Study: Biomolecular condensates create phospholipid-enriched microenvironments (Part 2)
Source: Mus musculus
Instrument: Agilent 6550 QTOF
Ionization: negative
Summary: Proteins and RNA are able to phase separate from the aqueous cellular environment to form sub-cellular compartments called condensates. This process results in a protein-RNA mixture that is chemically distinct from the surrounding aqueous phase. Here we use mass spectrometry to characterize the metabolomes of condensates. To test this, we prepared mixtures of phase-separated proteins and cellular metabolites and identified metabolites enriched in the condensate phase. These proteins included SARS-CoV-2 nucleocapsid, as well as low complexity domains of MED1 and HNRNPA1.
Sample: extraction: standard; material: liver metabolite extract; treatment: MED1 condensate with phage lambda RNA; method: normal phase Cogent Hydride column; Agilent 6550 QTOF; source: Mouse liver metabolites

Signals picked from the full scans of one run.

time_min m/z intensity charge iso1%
9.29 288.997 8.6e3 - -
9.30 131.035 4.6e4 - -
9.30 352.052 1.5e4 - -
9.30 369.007 1.3e4 - -
9.32 185.057 1.2e4 - -
9.32 430.836 1.1e4 - -
9.32 113.926 1.0e4 - -
9.34 564.918 1.5e4 - -
9.34 431.009 1.2e4 - -
9.34 709.006 1.0e4 - -
9.34 566.916 9.6e3 - -
9.36 176.998 1.8e4 - -
9.36 175.995 1.7e4 - -
9.36 351.104 1.4e4 - -
9.36 131.945 1.2e4 - -
9.36 238.982 1.2e4 - -
9.36 376.990 1.2e4 - -
9.36 371.869 1.1e4 - -
9.36 267.010 1.0e4 - -
9.36 210.005 9.6e3 - -
9.36 227.202 9.0e3 - -
9.36 423.009 9.0e3 - -
9.37 468.030 1.5e4 - -
9.37 647.079 1.2e4 - -
9.37 92.996 1.2e4 - -
9.37 649.071 1.1e4 - -
9.37 441.003 8.9e3 - -
9.37 307.002 8.8e3 - -
9.39 645.085 2.1e4 - -
9.40 308.099 2.6e4 - -
9.40 252.998 2.3e4 - -
9.40 97.960 2.3e4 - -
9.40 270.988 1.5e4 - -
9.40 703.011 1.5e4 - -
9.40 705.009 1.3e4 - -
9.40 469.013 1.1e4 - -
9.42 816.139 4.4e4 1 36
9.42 467.027 4.0e4 - -
9.42 449.017 3.1e4 1 27
9.42 156.928 2.3e4 - -
9.42 259.003 1.2e4 - -
9.42 158.939 1.0e4 - -
9.42 268.993 8.2e3 - -
9.44 253.915 2.7e4 - -
9.44 610.075 1.8e4 - -
9.44 330.894 1.8e4 - -
9.44 266.931 1.4e4 - -
9.44 393.013 1.4e4 - -
9.44 354.052 1.2e4 - -
9.44 612.069 9.5e3 - -
9.45 254.913 3.1e4 - -
9.45 699.009 2.7e4 1 39
9.45 1045.021 1.6e4 - -
9.45 700.073 1.5e4 - -
9.45 302.008 1.0e4 - -
9.45 987.098 9.6e3 - -
9.47 173.959 3.0e4 - -
9.47 226.997 1.5e4 - -
9.47 171.139 1.1e4 - -
9.47 1047.019 1.1e4 - -
9.47 1043.026 1.0e4 - -
9.47 719.000 9.5e3 - -
9.49 304.065 1.8e4 - -
9.49 732.974 1.4e4 - -
9.49 734.970 1.3e4 - -
9.49 165.020 1.2e4 - -
9.49 604.063 1.0e4 - -
9.50 195.906 2.6e4 - -
9.50 196.904 1.3e4 - -
9.50 424.988 1.2e4 - -
9.50 238.979 1.0e4 - -
9.52 290.008 1.0e4 - -
9.52 146.988 1.0e4 - -
9.52 346.004 9.8e3 - -
9.54 173.500 3.3e4 - -
9.54 94.981 3.2e4 - -
9.54 386.957 3.1e4 - -
9.54 565.043 2.2e4 - -
9.54 317.045 2.1e4 - -
9.54 606.070 1.6e4 - -
9.54 305.005 1.1e4 - -
9.54 426.990 1.0e4 - -
9.54 192.912 9.7e3 - -
9.54 248.085 9.7e3 - -
9.55 368.992 3.3e4 - -
9.55 607.132 1.8e4 - -
9.55 260.089 9.4e3 - -
9.57 154.949 4.6e4 - -
9.57 632.088 1.8e4 - -
9.57 260.957 1.7e4 - -
9.57 330.095 1.7e4 - -
9.57 370.985 1.6e4 - -
9.57 275.052 1.4e4 - -
9.57 331.072 1.3e4 - -
9.57 562.919 1.1e4 - -
9.59 542.951 3.5e4 - -
9.59 306.962 2.4e4 - -
9.59 370.061 1.7e4 - -
9.59 544.949 1.7e4 - -
9.59 235.046 1.6e4 - -
